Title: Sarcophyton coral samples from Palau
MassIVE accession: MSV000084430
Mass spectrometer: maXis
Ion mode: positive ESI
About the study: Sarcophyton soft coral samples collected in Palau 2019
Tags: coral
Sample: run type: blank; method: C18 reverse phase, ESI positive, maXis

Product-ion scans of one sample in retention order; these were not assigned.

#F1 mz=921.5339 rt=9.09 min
104.079 67
518.486 60
565.198 62
593.194 77
625.221 999
626.228 432
627.224 318
628.225 140
642.227 79
643.232 298
644.230 103
645.231 217
646.236 75
905.522 76
917.685 202
918.691 93
919.681 68
921.544 114

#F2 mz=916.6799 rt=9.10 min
104.076 344
184.051 185
259.151 111
284.802 62
492.383 83
510.390 493
511.393 223
572.351 113
593.200 97
625.224 719
626.220 143
642.241 117
643.230 376
898.680 120
899.678 77
903.526 146
914.728 60
916.686 999

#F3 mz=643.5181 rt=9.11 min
95.054 43
97.068 35
109.071 42
133.076 38
256.248 63
262.239 738
263.243 140
264.251 56
280.251 271
281.256 45
334.300 61
500.479 984
501.483 335
502.489 86
518.490 999
519.495 349
520.502 107
625.505 43

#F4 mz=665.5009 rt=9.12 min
129.978 290
147.989 813
166.003 68
184.868 187
284.803 195
300.282 68
348.778 82
446.707 72
508.686 76
538.516 92
540.473 999
541.474 298
558.394 76
558.487 713
559.485 458
560.493 96
622.025 615
665.497 864

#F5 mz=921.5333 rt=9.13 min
104.075 56
184.052 61
510.392 41
593.194 62
625.221 999
626.227 330
627.219 269
628.227 105
642.228 137
643.234 275
644.230 174
645.231 130
903.528 102
904.529 94
905.528 71
917.686 131
918.709 56
921.533 100

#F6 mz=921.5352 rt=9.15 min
207.980 90
510.389 62
511.399 101
583.209 75
593.192 75
625.221 999
626.224 615
627.221 516
628.236 83
642.222 82
643.233 583
644.236 194
645.235 190
903.525 87
904.536 80
917.681 181
918.685 84
921.539 118

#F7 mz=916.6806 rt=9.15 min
104.077 310
184.053 288
207.980 64
259.155 138
398.286 106
492.373 89
510.390 546
511.385 130
572.343 78
583.211 63
625.222 999
626.223 124
642.227 94
643.232 537
898.656 92
899.663 59
903.512 116
916.679 919

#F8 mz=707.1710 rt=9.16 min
184.869 22
200.933 14
223.047 18
280.252 9
284.993 10
285.233 9
313.259 25
342.004 11
342.765 11
355.066 17
356.061 12
357.059 28
371.094 10
373.103 10
446.714 10
518.500 11
703.514 12
707.170 999

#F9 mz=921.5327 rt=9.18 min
104.075 72
447.285 78
511.394 83
518.487 63
593.200 105
625.224 999
626.225 512
627.223 439
628.224 99
642.227 200
643.232 409
644.232 194
645.228 180
903.524 129
904.531 80
917.682 140
918.697 89
921.532 77

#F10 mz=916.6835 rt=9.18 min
104.078 347
184.052 268
259.152 102
284.805 115
328.169 55
433.311 71
497.304 75
510.389 288
511.402 149
527.601 55
593.192 86
625.222 999
626.223 81
642.233 61
643.234 381
644.237 120
898.671 85
916.684 750

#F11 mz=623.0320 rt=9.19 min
289.931 53
331.944 107
351.950 63
353.948 40
393.963 177
395.959 40
413.972 105
415.967 119
455.983 161
457.979 54
475.990 188
477.985 319
478.981 37
540.004 829
541.007 91
558.015 273
623.032 999

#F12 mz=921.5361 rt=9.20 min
497.305 63
565.200 54
593.195 60
625.222 999
626.222 394
627.222 489
628.229 136
629.234 50
642.222 93
643.232 500
644.235 266
645.232 216
903.523 107
904.536 99
905.527 47
917.695 94
918.681 52
921.530 93

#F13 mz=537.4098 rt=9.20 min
96.056 45
184.868 277
197.097 70
223.049 52
234.208 78
255.139 72
262.238 170
264.250 97
277.088 46
281.278 52
282.267 570
283.268 109
284.278 56
284.998 60
299.295 95
330.975 72
355.058 72
537.411 999

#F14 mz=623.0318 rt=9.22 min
269.924 45
289.931 53
331.945 102
351.950 61
353.945 44
373.954 41
393.963 179
413.970 124
415.967 115
455.982 171
457.978 54
475.989 176
477.985 342
478.985 48
540.005 847
541.007 99
558.014 278
623.032 999

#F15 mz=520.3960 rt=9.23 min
149.072 146
163.049 72
163.091 82
184.866 150
190.103 113
191.086 283
208.119 119
232.116 197
242.831 73
250.129 999
251.132 136
278.123 214
280.250 96
296.138 258
355.181 107
408.264 180
517.375 85
520.401 314

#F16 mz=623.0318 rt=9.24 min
125.964 41
269.923 40
289.931 60
331.944 100
351.951 77
393.963 197
395.958 39
413.970 119
415.967 112
455.983 167
457.980 42
475.989 196
477.986 329
478.986 45
540.004 848
541.007 103
558.016 291
623.031 999

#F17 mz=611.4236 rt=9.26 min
107.934 21
184.868 83
200.940 33
223.047 23
244.829 26
251.080 23
269.096 28
284.800 37
321.936 20
324.797 21
346.786 21
353.386 25
607.250 20
608.669 68
609.347 48
609.403 25
609.677 87
611.425 999

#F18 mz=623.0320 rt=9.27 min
287.935 38
289.931 57
311.938 40
331.944 110
333.940 38
351.951 70
353.946 48
393.963 230
413.971 137
415.966 119
455.982 179
457.980 69
475.989 213
477.986 344
540.004 915
541.008 89
558.014 280
623.032 999

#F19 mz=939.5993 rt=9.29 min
415.175 6
417.174 5
471.237 5
500.477 9
518.494 29
519.497 8
528.301 9
879.591 10
937.594 11
937.736 5
939.602 999

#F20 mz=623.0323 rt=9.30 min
289.930 48
291.927 37
331.942 83
351.951 60
393.965 159
395.959 39
413.970 126
415.966 109
455.982 139
457.980 52
475.990 162
477.985 310
478.981 40
540.004 868
541.006 99
558.015 291
623.032 999

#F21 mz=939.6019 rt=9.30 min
472.237 7
518.491 11
527.301 7
661.411 6
937.587 14
939.601 999

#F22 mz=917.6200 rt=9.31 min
415.169 999
416.173 273
471.234 913
472.237 297
527.298 982
528.301 380
563.225 268
564.230 103
581.237 357
582.240 127
583.362 106
619.289 205
625.221 138
637.302 245
638.306 112
675.354 202
693.364 137
731.417 205

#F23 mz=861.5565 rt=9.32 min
163.089 119
219.158 82
415.169 999
416.173 282
471.234 865
472.238 241
473.240 75
527.299 761
528.304 280
563.230 181
581.236 304
582.238 78
619.291 218
620.299 85
675.355 145
676.354 101
731.418 135
732.422 95

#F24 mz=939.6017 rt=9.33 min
219.156 5
415.163 5
416.177 5
518.490 15
519.491 7
527.299 6
528.308 9
605.397 5
640.425 5
661.412 6
879.583 8
937.591 12
939.603 999

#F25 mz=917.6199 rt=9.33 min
415.168 899
416.176 233
471.234 827
472.239 226
527.298 999
528.302 259
563.225 234
564.228 104
581.237 334
582.242 105
583.367 115
619.287 209
625.222 535
637.300 205
643.232 166
675.356 187
731.420 193
732.423 110

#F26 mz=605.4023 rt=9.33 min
161.038 37
179.050 46
184.869 21
189.035 18
197.062 26
207.046 86
225.058 314
226.065 33
321.113 22
433.248 100
434.257 22
489.313 25
493.279 129
494.273 31
545.378 194
546.383 45
602.439 24
605.402 999

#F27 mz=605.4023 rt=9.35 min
161.036 71
179.048 59
189.035 31
197.061 30
207.047 145
225.059 405
226.065 44
321.119 37
433.252 125
434.255 46
489.319 43
490.312 42
493.275 146
545.378 211
546.384 104
602.438 69
603.435 34
605.404 999

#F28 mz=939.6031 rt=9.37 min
184.868 32
226.940 29
321.305 50
427.217 30
473.294 67
500.490 61
501.497 43
502.486 33
518.493 271
519.498 86
622.030 45
665.219 86
879.584 84
880.603 60
936.648 28
936.789 33
937.578 37
939.602 999

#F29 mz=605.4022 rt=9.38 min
161.036 54
179.047 93
207.048 163
225.059 495
226.062 58
281.126 43
284.802 53
321.118 38
378.191 32
433.254 151
434.254 32
490.313 98
493.274 114
545.379 220
546.387 81
602.439 269
603.442 148
605.402 999

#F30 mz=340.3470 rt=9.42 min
84.051 28
102.060 90
109.071 33
121.077 52
132.065 28
133.074 39
145.076 34
256.247 31
296.316 40
338.332 72
340.348 999
